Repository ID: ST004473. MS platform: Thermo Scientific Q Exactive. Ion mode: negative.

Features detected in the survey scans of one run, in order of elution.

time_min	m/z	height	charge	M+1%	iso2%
17.46	262.877	2.6e5	-	-	-
17.46	973.027	4.9e5	-	-	-
17.46	106.041	4.1e5	-	-	-
17.46	603.479	3.3e5	1	47	-
17.46	767.982	3.3e5	-	-	-
17.46	633.537	3.3e5	-	-	-
17.46	621.998	3.1e5	-	-	-
17.46	870.994	3.0e5	-	-	-
17.47	140.968	9.8e5	-	-	-
17.47	140.889	9.5e5	-	-	-
17.47	305.228	8.4e5	-	-	-
17.47	751.482	6.8e5	-	-	-
17.47	100.010	4.2e5	-	-	-
17.47	155.033	3.1e5	-	-	-
17.47	223.148	1.0e6	-	-	-
17.47	387.319	5.0e5	-	-	-
17.47	881.973	5.0e5	-	-	-
17.47	951.994	3.9e5	-	-	-
17.47	904.984	3.7e5	-	-	-
17.47	570.987	3.3e5	-	-	-
17.47	546.475	2.8e5	-	-	-
17.48	840.970	7.6e5	-	-	-
17.48	616.999	7.5e5	-	-	-
17.48	308.031	5.9e5	-	-	-
17.48	659.002	5.3e5	-	-	-
17.48	687.021	4.6e5	-	-	-
17.48	101.024	4.2e5	-	-	-
17.48	706.987	3.3e5	-	-	-
17.48	592.029	4.7e5	-	-	-
17.49	852.952	5.3e5	-	-	-
17.49	595.492	3.3e5	-	-	-
17.49	821.504	8.8e5	-	-	-
17.49	781.004	4.3e5	-	-	-
17.49	846.532	3.9e5	-	-	-
17.50	710.481	7.5e5	-	-	-
17.50	914.986	7.1e5	-	-	-
17.50	561.976	5.9e5	-	-	-
17.50	685.977	5.7e5	-	-	-
17.50	833.984	3.9e5	-	-	-
17.50	858.512	3.8e5	-	-	-
17.50	723.527	3.0e5	-	-	-
17.50	139.727	2.5e5	-	-	-
17.50	739.501	1.1e6	-	-	-
17.51	632.952	4.7e5	-	-	-
17.51	783.995	4.3e5	-	-	-
17.51	891.527	5.4e5	-	-	-
17.51	915.487	5.4e5	-	-	-
17.51	903.507	5.1e5	-	-	-
17.51	180.038	2.8e5	-	-	-
17.52	705.986	1.6e6	-	-	-
17.52	386.785	1.5e6	-	-	-
17.52	468.706	7.4e5	-	-	-
17.52	673.974	5.6e5	-	-	-
17.52	522.011	4.2e5	-	-	-
17.52	550.620	3.8e5	-	-	-
17.52	677.466	3.1e5	-	-	-
17.52	701.992	3.0e5	-	-	-
17.52	468.640	2.9e5	-	-	-
17.52	141.235	6.1e5	-	-	-
17.52	139.730	3.3e5	-	-	-
17.53	862.506	9.7e5	-	-	-
17.53	673.029	3.9e5	-	-	-
17.53	471.985	3.7e5	-	-	-
17.53	509.988	3.6e5	-	-	-
17.53	904.008	1.4e6	-	-	-
17.53	645.518	1.2e6	-	-	-
17.53	768.522	1.2e6	-	-	-
17.53	140.889	1.1e6	-	-	-
17.53	222.893	1.1e6	-	-	-
17.53	644.975	6.0e5	-	-	-
17.53	144.024	5.3e5	-	-	-
17.53	796.961	5.3e5	-	-	-
17.53	142.323	3.3e5	-	-	-
17.53	166.984	3.2e5	-	-	-
17.53	633.981	3.1e5	-	-	-
17.53	141.956	3.0e5	-	-	-
17.53	845.465	2.6e5	-	-	-
17.54	780.503	1.4e6	-	-	-
17.54	575.495	1.4e6	-	-	-
17.54	304.820	9.3e5	-	-	-
17.54	778.992	8.7e5	-	-	-
17.54	554.015	6.1e5	-	-	-
17.54	616.998	5.6e5	-	-	-
17.54	386.735	5.4e5	-	-	-
17.54	781.004	5.4e5	-	-	-
17.54	583.482	5.3e5	-	-	-
17.54	858.511	4.7e5	-	-	-
17.54	919.985	4.6e5	-	-	-
17.54	736.008	4.1e5	-	-	-
17.54	956.488	3.8e5	-	-	-
17.54	818.010	3.5e5	-	-	-
17.54	841.472	3.3e5	-	-	-
17.54	887.533	2.9e5	-	-	-
17.54	787.989	1.0e6	2	75	-
17.54	141.967	6.0e5	-	-	-
17.54	885.965	5.7e5	-	-	-
17.54	676.994	3.8e5	-	-	-
17.54	636.043	3.8e5	-	-	-
17.54	777.010	3.5e5	-	-	-
17.54	933.028	1.8e5	-	-	-
